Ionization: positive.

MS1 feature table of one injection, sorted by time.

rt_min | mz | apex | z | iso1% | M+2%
4.04 | 582.166 | 4.0e4 | - | - | -
4.04 | 728.948 | 3.7e4 | 2 | 61 | -
4.04 | 581.765 | 3.5e4 | - | - | -
4.04 | 722.950 | 3.1e4 | - | - | -
4.04 | 582.957 | 3.1e4 | 1 | 50 | -
4.04 | 585.971 | 2.9e4 | - | - | -
4.04 | 582.756 | 2.3e4 | - | - | -
4.04 | 583.159 | 2.2e4 | - | - | -
4.04 | 718.433 | 2.1e4 | - | - | -
4.04 | 582.366 | 2.1e4 | - | - | -
4.04 | 586.964 | 2.0e4 | - | - | -
4.04 | 587.759 | 1.9e4 | - | - | -
4.04 | 722.697 | 1.6e4 | 2 | 130 | -
4.04 | 598.761 | 1.6e4 | - | - | -
4.04 | 598.562 | 1.4e4 | - | - | -
4.04 | 575.355 | 1.2e4 | - | - | -
4.04 | 571.749 | 1.1e4 | - | - | -
4.04 | 970.570 | 9.9e3 | - | - | -
4.04 | 588.538 | 9.0e3 | - | - | -
4.04 | 583.359 | 8.8e3 | - | - | -
4.04 | 239.969 | 7.9e3 | - | - | -
4.04 | 139.987 | 6.5e3 | - | - | -
4.05 | 590.976 | 4.4e4 | - | - | -
4.05 | 729.689 | 3.1e4 | - | - | -
4.05 | 591.565 | 2.6e4 | - | - | -
4.05 | 591.965 | 2.5e4 | - | - | -
4.05 | 733.953 | 2.4e4 | - | - | -
4.05 | 734.206 | 2.2e4 | - | - | -
4.05 | 595.769 | 2.1e4 | - | - | -
4.05 | 981.575 | 2.1e4 | - | - | -
4.05 | 596.564 | 2.0e4 | - | - | -
4.05 | 607.566 | 1.8e4 | - | - | -
4.05 | 584.162 | 1.7e4 | - | - | -
4.05 | 721.421 | 1.3e4 | 2 | 52 | -
4.05 | 607.764 | 1.3e4 | - | - | -
4.05 | 596.942 | 1.1e4 | - | - | -
4.05 | 721.167 | 1.1e4 | - | - | -
4.05 | 730.195 | 9.7e3 | - | - | -
4.05 | 499.635 | 8.9e3 | - | - | -
4.05 | 968.219 | 8.3e3 | 3 | 116 | -
4.05 | 719.669 | 6.7e3 | - | - | -
4.05 | 979.590 | 5.1e4 | 3 | 134 | -
4.05 | 739.955 | 4.0e4 | 2 | 65 | -
4.05 | 594.774 | 3.7e4 | - | - | -
4.05 | 590.570 | 3.5e4 | - | - | -
4.05 | 591.764 | 3.3e4 | 1 | 56 | -
4.05 | 591.174 | 2.5e4 | - | - | -
4.05 | 597.161 | 1.6e4 | - | - | -
4.05 | 983.228 | 1.4e4 | - | - | -
4.05 | 600.972 | 1.3e4 | - | - | -
4.05 | 996.589 | 1.3e4 | - | - | -
4.05 | 981.908 | 1.3e4 | - | - | -
4.05 | 580.756 | 1.2e4 | - | - | -
4.05 | 743.427 | 1.1e4 | - | - | -
4.05 | 597.342 | 1.0e4 | - | - | -
4.05 | 608.946 | 9.0e3 | - | - | -
4.05 | 732.170 | 8.3e3 | 2 | 132 | -
4.05 | 741.927 | 7.7e3 | - | - | -
4.05 | 491.636 | 6.5e3 | - | - | -
4.06 | 994.266 | 5.3e4 | 3 | 133 | -
4.06 | 599.778 | 5.3e4 | - | - | -
4.06 | 599.375 | 4.5e4 | - | - | -
4.06 | 603.582 | 4.4e4 | - | - | -
4.06 | 600.568 | 3.7e4 | - | - | -
4.06 | 751.704 | 3.5e4 | - | - | -
4.06 | 740.694 | 3.3e4 | - | - | -
4.06 | 600.367 | 2.8e4 | - | - | -
4.06 | 604.574 | 2.7e4 | - | - | -
4.06 | 600.769 | 2.6e4 | - | - | -
4.06 | 599.978 | 2.6e4 | - | - | -
4.06 | 616.370 | 2.4e4 | - | - | -
4.06 | 616.170 | 2.0e4 | - | - | -
4.06 | 996.246 | 2.0e4 | - | - | -
4.06 | 616.560 | 1.8e4 | - | - | -
4.06 | 506.314 | 1.7e4 | - | - | -
4.06 | 744.708 | 1.6e4 | 2 | 138 | -
4.06 | 580.557 | 1.6e4 | - | - | -
4.06 | 589.559 | 1.5e4 | - | - | -
4.06 | 625.375 | 1.5e4 | - | - | -
4.06 | 754.439 | 1.5e4 | - | - | -
4.06 | 507.143 | 1.4e4 | - | - | -
4.06 | 745.462 | 1.4e4 | - | - | -
4.06 | 997.895 | 1.3e4 | 3 | 96 | -
4.06 | 606.147 | 1.2e4 | - | - | -
4.06 | 743.178 | 1.2e4 | - | - | -
4.06 | 503.478 | 1.1e4 | - | - | -
4.06 | 512.829 | 1.1e4 | - | - | -
4.06 | 506.977 | 1.0e4 | - | - | -
4.06 | 987.608 | 8.1e3 | - | - | -
4.06 | 498.975 | 8.0e3 | - | - | -
4.06 | 612.389 | 4.7e4 | - | - | -
4.06 | 608.180 | 4.6e4 | - | - | -
4.06 | 609.373 | 4.2e4 | 1 | 52 | -
4.06 | 609.175 | 3.3e4 | 1 | 49 | -
4.06 | 613.377 | 3.2e4 | - | - | -
4.06 | 744.961 | 3.1e4 | - | - | -
4.06 | 608.784 | 3.1e4 | - | - | -
4.06 | 513.654 | 2.7e4 | - | - | -
4.06 | 625.172 | 2.2e4 | - | - | -
4.06 | 598.165 | 2.0e4 | - | - | -
4.06 | 589.357 | 1.8e4 | - | - | -
4.06 | 598.365 | 1.8e4 | - | - | -
4.06 | 607.367 | 1.7e4 | - | - | -
4.06 | 510.815 | 1.5e4 | - | - | -
4.06 | 765.193 | 1.5e4 | - | - | -
4.06 | 752.200 | 1.3e4 | - | - | -
4.06 | 754.184 | 1.2e4 | 2 | 95 | -
4.06 | 614.553 | 1.0e4 | - | - | -
4.06 | 752.937 | 1.0e4 | - | - | -
4.07 | 614.176 | 3.6e4 | - | - | -
4.07 | 762.705 | 3.5e4 | - | - | -
4.07 | 609.575 | 2.7e4 | - | - | -
4.07 | 755.965 | 2.5e4 | 2 | 46 | -
4.07 | 601.571 | 2.3e4 | - | - | -
4.07 | 513.484 | 2.3e4 | 3 | 82 | -
4.07 | 767.226 | 2.1e4 | - | - | -
4.07 | 756.218 | 2.1e4 | - | - | -
4.07 | 624.976 | 2.1e4 | - | - | -
4.07 | 633.980 | 2.0e4 | - | - | -
4.07 | 765.446 | 2.0e4 | 2 | 51 | -
4.07 | 601.770 | 1.7e4 | - | - | -
4.07 | 607.172 | 1.7e4 | - | - | -
4.07 | 626.562 | 1.7e4 | - | - | -
4.07 | 510.649 | 1.7e4 | 3 | 82 | -
4.07 | 614.755 | 1.6e4 | - | - | -
4.07 | 514.316 | 1.5e4 | 3 | 106 | -
4.07 | 503.307 | 1.3e4 | - | - | -
4.07 | 506.148 | 1.3e4 | - | - | -
4.07 | 512.662 | 1.1e4 | 3 | 123 | -
4.07 | 509.997 | 1.1e4 | - | - | -
4.07 | 616.987 | 5.0e4 | - | - | -
4.07 | 772.975 | 4.9e4 | - | - | -
4.07 | 520.990 | 4.7e4 | 1 | 50 | -
4.07 | 618.179 | 4.7e4 | 1 | 56 | -
4.07 | 617.590 | 4.0e4 | - | - | -
4.07 | 622.981 | 4.0e4 | - | - | -
4.07 | 773.717 | 3.7e4 | - | - | -
4.07 | 773.466 | 3.7e4 | 2 | 73 | -
4.07 | 520.822 | 3.6e4 | 3 | 97 | -
4.07 | 617.978 | 3.5e4 | - | - | -
4.07 | 622.184 | 3.3e4 | - | - | -
4.07 | 618.379 | 3.3e4 | - | - | -
4.07 | 766.973 | 3.0e4 | - | - | -
4.07 | 518.154 | 2.6e4 | - | - | -
4.07 | 520.166 | 2.6e4 | 3 | 61 | -
4.07 | 521.653 | 2.5e4 | 3 | 95 | -
4.07 | 517.988 | 2.1e4 | 3 | 78 | -
4.07 | 776.452 | 2.0e4 | - | - | -
4.07 | 776.200 | 2.0e4 | - | - | -
4.07 | 520.003 | 1.8e4 | 3 | 106 | -
4.07 | 517.502 | 1.7e4 | - | - | -
4.07 | 521.327 | 1.6e4 | - | - | -
4.07 | 517.330 | 1.6e4 | 3 | 84 | -
4.07 | 511.648 | 1.5e4 | - | - | -
4.07 | 763.945 | 1.1e4 | - | - | -
4.07 | 623.758 | 1.1e4 | - | - | -
4.08 | 783.981 | 5.0e4 | 2 | 65 | -
4.08 | 527.506 | 4.8e4 | 2 | 47 | -
4.08 | 529.158 | 4.6e4 | - | - | -
4.08 | 527.673 | 4.1e4 | 3 | 55 | -
4.08 | 525.493 | 3.9e4 | - | - | -
4.08 | 627.186 | 3.4e4 | - | - | -
4.08 | 626.783 | 3.2e4 | - | - | -
4.08 | 630.990 | 3.2e4 | - | - | -
4.08 | 524.666 | 3.1e4 | 3 | 59 | -
4.08 | 525.323 | 2.7e4 | 3 | 107 | -
4.08 | 615.777 | 2.7e4 | - | - | -
4.08 | 619.380 | 2.5e4 | - | - | -
4.08 | 633.783 | 2.4e4 | - | - | -
4.08 | 777.980 | 2.4e4 | - | - | -
4.08 | 524.836 | 2.3e4 | - | - | -
4.08 | 615.974 | 2.3e4 | - | - | -
4.08 | 787.460 | 2.3e4 | - | - | -
4.08 | 527.334 | 2.3e4 | 2 | 79 | -
4.08 | 606.971 | 2.1e4 | - | - | -
4.08 | 787.207 | 2.0e4 | 2 | 76 | -
4.08 | 623.359 | 2.0e4 | - | - | -
4.08 | 642.789 | 1.9e4 | - | - | -
4.08 | 632.363 | 1.8e4 | - | - | -
4.08 | 634.366 | 1.7e4 | - | - | -
4.08 | 526.490 | 1.6e4 | - | - | -
4.08 | 623.559 | 1.6e4 | - | - | -
4.08 | 529.652 | 1.6e4 | 3 | 132 | -
4.08 | 522.646 | 1.5e4 | - | - | -
4.08 | 777.724 | 1.3e4 | 2 | 131 | -
4.08 | 522.483 | 1.2e4 | - | - | -
4.08 | 517.162 | 1.1e4 | - | - | -
4.08 | 536.498 | 4.9e4 | - | - | -
4.08 | 794.984 | 4.6e4 | - | - | -
4.08 | 635.791 | 4.5e4 | 1 | 61 | -
4.08 | 626.983 | 4.3e4 | - | - | -
4.08 | 534.675 | 4.3e4 | 2 | 98 | -
4.08 | 626.390 | 4.1e4 | - | - | -
4.08 | 635.199 | 4.0e4 | - | - | -
4.08 | 532.664 | 3.8e4 | 3 | 83 | -
4.08 | 639.794 | 3.7e4 | - | - | -
4.08 | 528.990 | 3.5e4 | 3 | 100 | -
4.08 | 640.591 | 3.4e4 | - | - | -
4.08 | 532.174 | 3.4e4 | - | - | -
4.08 | 528.663 | 3.1e4 | - | - | -
